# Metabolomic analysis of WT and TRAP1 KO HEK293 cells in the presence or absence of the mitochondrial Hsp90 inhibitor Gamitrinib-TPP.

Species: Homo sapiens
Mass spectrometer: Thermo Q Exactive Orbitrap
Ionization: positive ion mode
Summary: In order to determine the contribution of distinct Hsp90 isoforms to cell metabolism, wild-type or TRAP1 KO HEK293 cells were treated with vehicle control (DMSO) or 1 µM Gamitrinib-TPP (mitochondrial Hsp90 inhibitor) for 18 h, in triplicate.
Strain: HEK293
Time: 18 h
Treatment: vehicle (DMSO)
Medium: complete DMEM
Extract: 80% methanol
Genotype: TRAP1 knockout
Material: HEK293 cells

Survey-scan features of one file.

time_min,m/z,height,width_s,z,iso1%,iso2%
11.77,106.050,1.3e5,5,-,-,-
11.77,170.092,1.2e5,5,-,-,-
11.77,104.107,1.1e5,5,-,-,-
11.77,282.118,1.0e5,6,-,-,-
11.77,99.055,9.4e4,42,-,-,-
11.77,140.082,8.7e4,6,-,-,-
11.77,323.181,8.6e4,12,-,-,-
11.77,167.048,8.4e4,13,-,-,-
11.77,359.148,7.7e4,14,-,-,-
11.77,138.066,7.7e4,13,-,-,-
11.77,145.097,7.6e4,6,-,-,-
11.77,89.071,7.3e4,21,-,-,-
11.77,115.087,7.3e4,17,-,-,-
11.77,111.092,7.0e4,4,-,-,-
11.77,131.082,6.9e4,6,-,-,-
11.77,361.060,6.9e4,8,-,-,-
11.77,174.087,6.7e4,6,-,-,-
11.77,113.071,6.1e4,18,-,-,-
11.77,127.050,6.1e4,10,-,-,-
11.77,143.081,6.0e4,6,-,-,-
11.77,223.033,6.0e4,17,-,-,-
11.77,161.092,5.8e4,5,-,-,-
11.77,317.095,5.7e4,10,-,-,-
11.77,82.048,5.6e4,43,-,-,-
11.77,199.180,5.6e4,27,-,-,-
11.77,146.093,5.1e4,7,-,-,-
11.77,100.051,5.1e4,6,-,-,-
11.77,128.082,4.9e4,4,-,-,-
11.77,98.071,4.5e4,5,-,-,-
11.77,188.128,4.5e4,7,-,-,-
11.77,531.079,4.5e4,13,-,-,-
11.77,125.082,2.8e4,6,-,-,-
11.77,136.089,2.4e4,39,-,-,-
11.79,144.066,1.1e5,15,-,-,-
11.79,207.998,6.6e4,5,-,-,-
11.79,348.012,5.3e4,6,-,-,-
11.79,571.100,4.9e4,10,-,-,-
11.79,168.077,4.8e4,5,-,-,-
11.79,207.088,4.7e4,22,-,-,-
11.79,75.055,4.6e4,27,-,-,-
